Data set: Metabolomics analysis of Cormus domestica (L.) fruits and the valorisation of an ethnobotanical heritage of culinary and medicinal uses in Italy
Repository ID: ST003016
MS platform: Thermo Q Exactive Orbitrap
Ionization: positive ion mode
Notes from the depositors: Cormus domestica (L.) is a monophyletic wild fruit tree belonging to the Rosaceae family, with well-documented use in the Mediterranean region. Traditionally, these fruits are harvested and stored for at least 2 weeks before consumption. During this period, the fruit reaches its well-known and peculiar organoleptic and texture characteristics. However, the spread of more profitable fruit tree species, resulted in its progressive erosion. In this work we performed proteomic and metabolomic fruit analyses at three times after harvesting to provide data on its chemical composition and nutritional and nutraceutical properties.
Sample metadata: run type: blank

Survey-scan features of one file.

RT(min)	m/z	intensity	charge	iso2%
9.90	493.201	3.0e5	-	-
9.90	448.290	2.8e5	-	-
9.90	149.018	4.7e5	-	-
9.91	577.392	2.6e5	-	-
9.91	143.070	2.4e5	-	-
9.91	293.151	8.1e5	-	-
9.91	271.169	6.3e5	-	-
9.91	345.203	3.3e5	-	-
9.91	343.131	2.5e5	-	-
9.92	351.193	9.7e5	-	-
9.92	329.210	6.5e5	-	-
9.92	149.023	2.2e6	-	-
9.92	291.193	2.1e6	1	-
9.92	391.107	3.6e5	-	-
9.92	355.368	3.4e5	-	-
9.93	313.274	5.6e5	-	-
9.94	317.185	4.8e5	-	-
9.94	357.347	4.5e5	-	-
9.95	297.167	2.7e5	-	-
9.95	319.146	3.3e5	-	-
9.95	489.339	2.6e5	-	-
9.96	149.006	5.3e5	-	-
9.96	400.342	3.7e5	-	-
9.97	281.209	4.4e5	-	-
9.97	169.084	2.4e5	-	-
9.97	293.246	5.2e5	-	-
9.98	315.229	1.4e6	1	-
9.98	341.230	6.1e5	-	-
9.98	372.347	5.6e5	-	-
9.98	385.256	4.4e5	-	-
9.98	305.245	7.1e5	-	-
9.98	297.204	7.1e5	-	-
9.98	149.006	5.1e5	-	-
9.98	353.208	4.4e5	-	-
9.98	341.208	2.9e5	-	-
9.99	293.209	1.7e6	1	-
9.99	267.193	6.1e5	-	-
9.99	149.018	4.2e5	-	-
9.99	271.227	4.1e5	-	-
10.00	591.271	1.1e6	1	-
10.00	274.159	3.8e5	-	-
10.00	320.256	1.4e6	1	-
10.01	317.185	4.3e5	-	-
10.01	280.263	3.7e5	-	-
10.01	303.193	3.2e5	-	-
10.01	206.045	2.7e5	-	-
10.01	169.047	2.6e5	-	-
10.02	373.162	1.7e6	1	-
10.02	249.182	1.4e6	-	-
10.02	279.193	1.0e6	-	-
10.02	351.250	9.9e5	-	-
10.02	137.096	2.7e5	-	-
10.03	149.023	1.7e6	-	-
10.03	351.180	3.8e5	-	-
10.03	725.366	2.9e5	-	-
10.03	566.119	2.7e5	-	-
10.03	319.224	1.4e6	1	-
10.03	428.373	5.0e5	-	-
10.04	283.224	2.0e6	1	-
10.04	149.018	4.4e5	-	-
10.04	409.256	2.9e5	-	-
10.04	170.978	2.5e5	-	-
10.05	261.242	2.4e5	-	-
10.06	228.232	8.9e5	-	-
10.06	250.214	6.4e5	-	-
10.06	371.277	4.1e5	-	-
10.06	329.172	3.3e5	-	-
10.06	214.216	2.6e5	-	-
10.06	411.271	5.6e5	-	-
10.06	415.303	3.5e5	-	-
10.07	295.224	6.9e5	-	-
10.07	303.229	3.1e5	-	-
10.07	107.085	2.4e5	-	-
10.08	149.023	1.8e6	1	-
10.08	285.242	6.6e5	-	-
10.08	307.224	2.1e6	1	-
10.08	301.214	6.4e5	-	-
10.08	323.198	2.5e5	-	-
10.09	307.188	3.8e5	-	-
10.09	331.284	2.5e5	-	-
10.09	367.282	5.8e5	-	-
10.09	311.219	5.7e5	-	-
10.10	269.209	1.1e6	-	-
10.11	333.276	5.4e5	-	-
10.11	527.392	4.1e5	-	-
10.11	522.436	3.2e5	-	-
10.11	182.041	2.7e5	-	-
10.11	298.244	2.7e5	-	-
10.12	162.991	1.1e6	-	-
10.12	149.018	5.0e5	-	-
10.12	141.090	3.0e5	-	-
10.12	275.258	2.5e5	-	-
10.13	293.209	1.5e6	1	-
10.13	395.277	1.0e6	1	-
10.13	313.274	6.6e5	-	-
10.13	271.227	3.6e5	-	-
10.13	239.198	3.5e5	-	-
10.13	321.240	1.8e6	1	-
10.13	299.258	3.9e5	-	-
10.14	149.023	1.6e6	-	-
